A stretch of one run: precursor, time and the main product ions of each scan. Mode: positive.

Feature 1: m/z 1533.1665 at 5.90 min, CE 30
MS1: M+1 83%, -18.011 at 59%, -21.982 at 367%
strong (>30%): 304.194 598.554 722.547 781.621
medium (5-30%): 86.097 146.982 156.178 164.358 184.073 215.721 359.083 553.212 639.569 640.565 712.506 992.853

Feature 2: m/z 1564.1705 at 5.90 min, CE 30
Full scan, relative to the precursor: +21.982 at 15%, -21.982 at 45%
strong (>30%): 184.073
medium (5-30%): 304.196 812.609 813.618
weak (<5%): 86.096 125.000 185.077 710.577 912.022

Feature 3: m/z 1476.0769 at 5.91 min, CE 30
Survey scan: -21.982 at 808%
strong (>30%): 724.529 731.500 774.542
medium (5-30%): 120.966 164.008 304.222 633.520 681.477
weak (<5%): 95.085 145.997 307.297 463.224 583.509 711.820

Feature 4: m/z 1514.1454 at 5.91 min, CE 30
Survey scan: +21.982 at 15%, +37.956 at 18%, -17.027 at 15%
strong (>30%): 184.074
medium (5-30%): 86.097 762.602
weak (<5%): 125.000 185.076 304.199

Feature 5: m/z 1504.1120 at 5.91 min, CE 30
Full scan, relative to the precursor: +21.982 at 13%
strong (>30%): 361.274 392.293
medium (5-30%): 79.054 81.070 91.054 93.070 95.086 105.070 107.086 119.086 121.101 129.054 133.101 203.180 294.316 307.300 611.540 752.556

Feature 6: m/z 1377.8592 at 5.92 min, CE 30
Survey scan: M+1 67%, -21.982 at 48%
strong (>30%): 1012.727 1377.861
medium (5-30%): 304.209 850.677 1174.781
weak (<5%): 153.090 347.101 365.107 388.120 493.162 508.658 637.346 712.150 951.939

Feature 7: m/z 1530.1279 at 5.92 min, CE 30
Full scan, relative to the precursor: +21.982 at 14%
strong (>30%): 79.054 81.070 91.055 95.086 184.073 361.274 362.278 387.291 388.292 392.292
medium (5-30%): 93.070 105.070 107.086 119.086 294.316 304.194 393.297 796.533

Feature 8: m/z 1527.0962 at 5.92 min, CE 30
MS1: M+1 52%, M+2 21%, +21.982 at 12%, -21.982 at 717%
strong (>30%): 120.966 164.008 774.541 775.544
medium (5-30%): 81.070 95.085 184.073 304.213 307.299 463.220 633.522 634.526 731.497 732.502
weak (<5%): 93.070 121.101 145.997 308.307

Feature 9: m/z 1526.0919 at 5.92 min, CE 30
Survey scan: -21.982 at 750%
strong (>30%): 731.498 774.541
medium (5-30%): 120.966 164.008 184.073 304.199 307.300 463.222 633.525
weak (<5%): 95.086

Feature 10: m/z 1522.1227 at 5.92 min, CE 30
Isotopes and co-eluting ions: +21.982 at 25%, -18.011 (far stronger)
strong (>30%): 184.073 361.274 629.551
medium (5-30%): 81.070 86.096 95.085 185.077 304.192 304.234 392.291
weak (<5%): 71.086 79.054 83.086 97.101 294.314 712.145 752.550 994.706

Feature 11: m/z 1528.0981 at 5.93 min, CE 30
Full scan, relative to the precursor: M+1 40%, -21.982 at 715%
strong (>30%): 120.966 164.009 184.074 732.498 774.541 775.543 776.548
medium (5-30%): 93.070 145.998 304.219 463.218 464.225 633.522 634.524 635.524 710.574 731.497 733.501

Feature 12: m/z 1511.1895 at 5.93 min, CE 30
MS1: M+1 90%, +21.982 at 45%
strong (>30%): 184.074
medium (5-30%): 86.097 759.637
weak (<5%): 125.000 304.213

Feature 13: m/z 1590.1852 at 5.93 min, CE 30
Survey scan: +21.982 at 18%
strong (>30%): 184.074
medium (5-30%): 86.096 304.198 838.627 839.634
weak (<5%): 185.076 712.332

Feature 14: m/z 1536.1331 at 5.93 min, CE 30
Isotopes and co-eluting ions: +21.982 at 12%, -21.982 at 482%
strong (>30%): 146.982 784.583
medium (5-30%): 86.097 184.073 304.201 579.533 601.516 725.512
weak (<5%): 95.086 775.527 784.426

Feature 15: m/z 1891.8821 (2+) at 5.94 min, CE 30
strong (>30%): 164.009 184.073 774.540 775.544
medium (5-30%): 85.947 120.966 304.183 304.225 361.274 392.292 712.368 731.498 752.555 753.559 796.513 932.068 2208.908 2766.386

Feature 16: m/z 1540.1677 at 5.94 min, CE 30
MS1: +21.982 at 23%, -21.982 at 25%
strong (>30%): 184.074
medium (5-30%): 86.097 762.594 788.617
weak (<5%): 125.000

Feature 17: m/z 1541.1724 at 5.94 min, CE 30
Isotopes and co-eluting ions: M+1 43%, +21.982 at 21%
strong (>30%): 184.074
medium (5-30%): 86.097 125.000 185.077 788.610 789.615
weak (<5%): 304.202 762.597 796.521

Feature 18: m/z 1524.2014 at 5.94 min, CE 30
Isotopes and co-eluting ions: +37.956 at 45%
strong (>30%): 184.073
medium (5-30%): 86.096 125.000 762.600
weak (<5%): 796.523

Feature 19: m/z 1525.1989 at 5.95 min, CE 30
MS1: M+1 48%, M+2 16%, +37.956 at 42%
strong (>30%): 184.073
medium (5-30%): 86.096 185.077 762.601 763.604 1525.203
weak (<5%): 125.000 796.517

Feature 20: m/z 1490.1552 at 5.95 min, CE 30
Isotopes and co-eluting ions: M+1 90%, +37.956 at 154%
strong (>30%): 184.074
medium (5-30%): 86.096 304.199 762.604

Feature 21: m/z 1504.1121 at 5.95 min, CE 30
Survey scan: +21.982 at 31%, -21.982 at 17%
strong (>30%): 361.274 392.292
medium (5-30%): 79.054 81.070 91.054 93.070 95.086 97.065 105.071 107.086 119.086 121.101 133.101 203.180 294.316 307.300 611.538 752.559

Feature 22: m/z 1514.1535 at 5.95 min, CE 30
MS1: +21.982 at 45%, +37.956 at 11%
strong (>30%): 184.073
medium (5-30%): 86.096 762.601
weak (<5%): 125.000

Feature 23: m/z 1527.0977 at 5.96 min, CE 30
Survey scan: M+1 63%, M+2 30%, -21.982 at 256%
strong (>30%): 184.073 774.539 775.546
medium (5-30%): 86.096 120.966 163.639 164.009 185.077 304.194 463.232 521.706 633.519 634.519 731.495 732.496 796.354 809.541 1288.247

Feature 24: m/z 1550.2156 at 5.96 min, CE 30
strong (>30%): 184.073
medium (5-30%): 86.096 125.000 762.599 788.616 1550.210
weak (<5%): 797.527

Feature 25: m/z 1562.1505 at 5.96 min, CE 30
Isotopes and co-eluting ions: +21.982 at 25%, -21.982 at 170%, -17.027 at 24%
strong (>30%): 86.096 146.982 184.074 784.579 810.598
medium (5-30%): 81.070 95.085 304.194 579.534 605.548 627.535 725.508 751.524
weak (<5%): 216.282 337.573 601.514 692.457 710.485

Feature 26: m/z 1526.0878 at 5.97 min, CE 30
strong (>30%): 184.074
medium (5-30%): 86.096 120.966 125.000 185.078 304.201 762.602 763.605 774.540

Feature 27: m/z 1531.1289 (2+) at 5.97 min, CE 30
strong (>30%): 184.073
medium (5-30%): 86.096 89.147 140.966 183.241 304.195 335.398 361.274 387.291 392.294 648.407 710.540 1377.891 2117.847

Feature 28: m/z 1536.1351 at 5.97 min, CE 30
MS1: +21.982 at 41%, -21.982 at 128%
strong (>30%): 146.982 784.582
medium (5-30%): 86.096 184.074 304.225 579.533 601.516 725.507
weak (<5%): 785.573 1536.121

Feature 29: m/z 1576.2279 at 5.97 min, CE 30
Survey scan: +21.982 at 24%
strong (>30%): 184.073
medium (5-30%): 86.097 125.000 146.982 788.616 1576.228
weak (<5%): 304.194

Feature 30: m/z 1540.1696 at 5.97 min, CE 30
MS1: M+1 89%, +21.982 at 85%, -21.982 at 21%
strong (>30%): 184.073
medium (5-30%): 86.097 304.220 788.622
weak (<5%): 125.000 146.982 762.597 810.599 811.601

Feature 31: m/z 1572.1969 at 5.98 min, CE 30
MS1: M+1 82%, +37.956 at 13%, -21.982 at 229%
strong (>30%): 86.097 146.982 184.073 304.210 601.511 627.528 784.581 810.595
medium (5-30%): 197.283 224.415 571.210 579.531 605.545 710.475 725.508 751.525 1026.778 1430.907

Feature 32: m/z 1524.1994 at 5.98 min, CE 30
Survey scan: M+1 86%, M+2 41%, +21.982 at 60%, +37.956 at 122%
strong (>30%): 184.073
medium (5-30%): 86.096 125.000 304.218 762.600 1524.178

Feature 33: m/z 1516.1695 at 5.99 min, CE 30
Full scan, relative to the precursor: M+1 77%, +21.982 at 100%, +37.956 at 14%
strong (>30%): 184.074
medium (5-30%): 86.096 304.226 788.621

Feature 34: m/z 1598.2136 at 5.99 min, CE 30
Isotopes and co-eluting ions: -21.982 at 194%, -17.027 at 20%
strong (>30%): 146.982 627.532 810.599
medium (5-30%): 86.096 184.073 198.090 304.211 605.551 751.524 1598.212
weak (<5%): 81.070 90.063

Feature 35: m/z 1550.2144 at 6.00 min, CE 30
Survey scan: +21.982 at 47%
strong (>30%): 184.073
medium (5-30%): 86.096 125.000 762.600 788.619 1550.210

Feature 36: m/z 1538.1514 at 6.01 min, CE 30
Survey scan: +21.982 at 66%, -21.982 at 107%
strong (>30%): 146.982 627.528 810.600
medium (5-30%): 86.097 184.073 304.194 605.548 751.523
weak (<5%): 98.812 106.573 147.874 307.754 1075.413

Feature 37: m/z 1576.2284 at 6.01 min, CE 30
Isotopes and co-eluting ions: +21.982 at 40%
strong (>30%): 184.073
medium (5-30%): 86.096 125.000 788.617 1576.223

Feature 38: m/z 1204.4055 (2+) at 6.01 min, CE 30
strong (>30%): 86.096 146.982 627.532 751.525 810.598 811.604
medium (5-30%): 71.073 95.086 184.074 605.549 628.533 752.526 812.599 1598.171 1599.188
weak (<5%): 304.224 606.553

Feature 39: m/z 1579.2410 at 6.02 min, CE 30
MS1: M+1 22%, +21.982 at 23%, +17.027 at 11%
strong (>30%): 184.073
medium (5-30%): 86.096 125.000 185.077 186.078 789.621 790.622 1579.242
weak (<5%): 146.982 304.225 791.623

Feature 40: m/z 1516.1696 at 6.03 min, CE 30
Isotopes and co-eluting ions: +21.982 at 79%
strong (>30%): 184.073
medium (5-30%): 86.096 304.217 788.616
weak (<5%): 125.000

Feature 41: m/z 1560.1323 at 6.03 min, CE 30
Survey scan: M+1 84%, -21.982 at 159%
strong (>30%): 86.096 146.982 184.074 304.214 627.531 810.599
medium (5-30%): 71.085 71.571 72.731 110.538 117.234 123.480 154.043 399.992 605.549 751.520 772.522 1105.329

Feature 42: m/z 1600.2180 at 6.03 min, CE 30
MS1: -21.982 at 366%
strong (>30%): 86.097 146.982 184.074
medium (5-30%): 125.000 198.089 304.219 606.552 627.532 628.534 629.539 751.522 752.530 810.602 811.602 812.607 1600.226
weak (<5%): 185.077 605.548

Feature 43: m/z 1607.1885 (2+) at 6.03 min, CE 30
strong (>30%): 86.097 146.982 184.074 304.202 627.531 751.518 810.601 811.601
medium (5-30%): 71.612 78.712 141.855 193.035 212.128 605.547 628.536 752.527 2645.330 3134.941

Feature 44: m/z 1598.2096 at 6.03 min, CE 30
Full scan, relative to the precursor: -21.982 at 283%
strong (>30%): 146.982 627.532 810.598
medium (5-30%): 86.097 605.551 751.526 1598.215
weak (<5%): 90.063 95.086 184.074 198.090 304.227 802.628

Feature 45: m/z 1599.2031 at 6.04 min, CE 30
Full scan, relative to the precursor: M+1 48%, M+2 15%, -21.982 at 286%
strong (>30%): 86.096 146.982 184.073 627.533 810.599 811.599
medium (5-30%): 71.073 95.085 125.000 198.089 304.221 605.546 606.549 628.537 751.527 752.529 788.614 1599.219

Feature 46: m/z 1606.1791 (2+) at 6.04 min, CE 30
strong (>30%): 146.982 810.600
medium (5-30%): 86.096 184.073 304.196 605.551 627.529 751.522 1606.202

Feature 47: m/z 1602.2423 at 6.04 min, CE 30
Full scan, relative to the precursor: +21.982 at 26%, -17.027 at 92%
strong (>30%): 184.073
medium (5-30%): 86.096 146.982 788.615 814.630 1602.241
weak (<5%): 125.000 304.225 810.596

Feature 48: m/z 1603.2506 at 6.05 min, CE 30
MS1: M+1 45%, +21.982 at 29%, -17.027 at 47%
strong (>30%): 184.073
medium (5-30%): 86.096 125.000 146.982 185.077 1603.228
weak (<5%): 304.215 788.618 789.623 810.589 811.595

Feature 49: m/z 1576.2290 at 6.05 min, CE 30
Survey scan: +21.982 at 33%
strong (>30%): 184.073
medium (5-30%): 86.096 788.617 1576.227
weak (<5%): 125.000

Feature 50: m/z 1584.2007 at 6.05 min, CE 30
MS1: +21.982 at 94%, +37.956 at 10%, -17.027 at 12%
strong (>30%): 184.073
medium (5-30%): 86.096 304.212 788.619 810.590
weak (<5%): 125.000 146.982

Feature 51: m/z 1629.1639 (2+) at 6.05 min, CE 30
strong (>30%): 86.096 146.982 184.074 810.596 811.599 1629.165
medium (5-30%): 97.101 304.205 605.548 606.552 627.533 628.534 710.529 751.518 752.522 833.647 840.533 841.553

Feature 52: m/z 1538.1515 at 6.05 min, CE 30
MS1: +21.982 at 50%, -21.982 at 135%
strong (>30%): 146.982 810.598
medium (5-30%): 80.081 86.097 115.202 157.577 198.569 247.422 304.198 380.692 605.554 627.531 710.228 722.842 751.520 1201.763 1351.307
weak (<5%): 78.130

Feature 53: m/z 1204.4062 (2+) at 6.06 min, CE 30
strong (>30%): 146.982 627.533 810.599 811.602
medium (5-30%): 86.096 184.073 304.210 605.548 628.535 751.527 1599.187
weak (<5%): 606.563 712.675 752.526 2331.865

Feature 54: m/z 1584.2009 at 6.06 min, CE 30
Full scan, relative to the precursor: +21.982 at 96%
strong (>30%): 184.073
medium (5-30%): 86.097 788.618 789.619
weak (<5%): 125.000 146.982 185.076 304.204

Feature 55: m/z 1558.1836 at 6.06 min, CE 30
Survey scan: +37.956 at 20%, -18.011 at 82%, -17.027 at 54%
strong (>30%): 184.074
medium (5-30%): 86.097 304.206 788.618

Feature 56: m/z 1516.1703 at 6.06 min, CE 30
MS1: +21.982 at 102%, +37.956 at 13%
strong (>30%): 184.073 788.620
medium (5-30%): 304.222 711.083
weak (<5%): 70.785 75.010 137.191 152.604 304.188 633.117 868.640 1199.816

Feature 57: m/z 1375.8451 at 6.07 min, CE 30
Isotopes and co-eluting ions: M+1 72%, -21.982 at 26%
strong (>30%): 1010.712 1375.840
medium (5-30%): 304.222 848.654 1172.772
weak (<5%): 97.111 152.866 170.976 181.222 264.109 430.304 710.474

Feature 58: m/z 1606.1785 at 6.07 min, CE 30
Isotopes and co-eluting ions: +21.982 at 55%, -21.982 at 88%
strong (>30%): 146.982 810.599
medium (5-30%): 86.096 184.073 304.228 605.546 627.532 751.530 836.621
weak (<5%): 180.121 712.982 777.540

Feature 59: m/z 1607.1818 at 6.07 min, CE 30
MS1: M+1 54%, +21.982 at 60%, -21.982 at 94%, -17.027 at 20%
strong (>30%): 86.096 146.982 184.073 810.600 811.606
medium (5-30%): 90.063 304.204 605.551 627.530 628.532 712.756 751.521 752.526 837.617
weak (<5%): 85.868 97.101 169.400 606.546

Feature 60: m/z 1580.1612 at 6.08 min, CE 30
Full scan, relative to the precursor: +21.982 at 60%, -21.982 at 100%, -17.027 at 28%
strong (>30%): 146.982 810.599
medium (5-30%): 86.097 138.681 149.487 184.074 249.057 274.224 304.194 304.234 528.533 627.531 656.390 712.867 751.525 1509.658
weak (<5%): 144.355 220.720

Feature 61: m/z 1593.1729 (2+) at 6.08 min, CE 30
strong (>30%): 184.073 655.569 656.567
medium (5-30%): 81.070 95.086 112.525 304.224 406.322 447.274 469.976 696.219

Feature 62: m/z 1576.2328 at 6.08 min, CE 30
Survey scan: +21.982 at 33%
strong (>30%): 184.073
medium (5-30%): 86.096 185.077 304.219 788.606 789.615
weak (<5%): 125.000

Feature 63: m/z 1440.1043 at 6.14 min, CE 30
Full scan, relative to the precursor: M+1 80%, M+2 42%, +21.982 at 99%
strong (>30%): 579.535
medium (5-30%): 95.086 304.205
weak (<5%): 81.071 152.894 380.390 516.270

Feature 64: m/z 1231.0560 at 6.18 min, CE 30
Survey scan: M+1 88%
strong (>30%): 588.533 665.512
medium (5-30%): 304.225
weak (<5%): 80.013

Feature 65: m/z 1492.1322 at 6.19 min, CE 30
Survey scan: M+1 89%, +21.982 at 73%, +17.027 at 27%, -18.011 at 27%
strong (>30%): 605.549
medium (5-30%): 304.195
weak (<5%): 81.070 83.085 85.101 95.086 109.101 711.910

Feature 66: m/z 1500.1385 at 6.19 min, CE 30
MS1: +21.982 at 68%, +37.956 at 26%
strong (>30%): 391.321 605.549 606.555
medium (5-30%): 75.082 81.070 95.086 102.285 103.002 121.101 123.254 140.566 363.288 364.258 365.264 753.919 992.687 1112.274 1233.102

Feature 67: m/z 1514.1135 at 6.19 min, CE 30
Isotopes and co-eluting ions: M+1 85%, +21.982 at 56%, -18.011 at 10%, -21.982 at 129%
strong (>30%): 120.966 164.008 627.532 768.550
medium (5-30%): 304.207 605.549 725.508
weak (<5%): 71.086 112.697 162.696 184.073 286.218 710.433 710.568 926.106 1473.382

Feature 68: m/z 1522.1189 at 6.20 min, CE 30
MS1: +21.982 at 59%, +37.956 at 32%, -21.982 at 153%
strong (>30%): 120.966 164.009 304.200 605.549 627.535 768.546 776.560
medium (5-30%): 75.849 92.471 115.547 122.994 145.998 160.882 635.533 712.204 725.510 733.505 1226.152

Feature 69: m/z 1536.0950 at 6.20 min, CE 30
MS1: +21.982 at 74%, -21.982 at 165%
strong (>30%): 790.534
medium (5-30%): 167.980 304.225 441.238
weak (<5%): 184.074 185.991 443.255 506.262

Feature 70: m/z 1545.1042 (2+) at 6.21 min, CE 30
strong (>30%): 790.534 791.539 798.539 799.535
medium (5-30%): 124.938 164.008 165.170 167.979 183.438 184.074 185.991 262.056 304.194
weak (<5%): 82.457 218.631 220.306

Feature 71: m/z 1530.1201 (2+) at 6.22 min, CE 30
strong (>30%): 776.558 790.528
medium (5-30%): 120.967 164.008 201.955 275.414 304.197 733.509 768.547 769.553 791.531 1300.164

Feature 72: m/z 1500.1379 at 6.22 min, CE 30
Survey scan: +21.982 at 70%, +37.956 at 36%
strong (>30%): 391.321 605.552
medium (5-30%): 81.070 95.086 304.207 364.262
weak (<5%): 83.086 93.070 109.101 265.252 363.291 613.554 688.004

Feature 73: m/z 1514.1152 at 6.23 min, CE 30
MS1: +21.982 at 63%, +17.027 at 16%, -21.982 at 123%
strong (>30%): 164.008 768.552
medium (5-30%): 120.966 304.228 605.550 627.534 725.508
weak (<5%): 85.391 304.188 710.551

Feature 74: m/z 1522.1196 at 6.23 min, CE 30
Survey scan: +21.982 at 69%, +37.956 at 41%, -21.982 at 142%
strong (>30%): 120.966 164.008 304.212 627.529 768.554 776.556
medium (5-30%): 79.706 108.043 141.323 188.384 293.823 605.545 645.931 712.080 725.508 733.506 1042.044 1062.309

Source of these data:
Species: Homo sapiens
Mass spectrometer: Thermo Q Exactive HF hybrid Orbitrap
Study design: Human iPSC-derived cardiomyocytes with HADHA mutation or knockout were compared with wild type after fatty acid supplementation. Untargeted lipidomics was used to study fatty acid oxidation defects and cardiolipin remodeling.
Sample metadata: time: 12 days; method: reversed phase C18, positive mode; mass range: highmz; genotype: wild type; material: iPSC-derived cardiomyocytes; treatment: fatty acid supplementation
Study: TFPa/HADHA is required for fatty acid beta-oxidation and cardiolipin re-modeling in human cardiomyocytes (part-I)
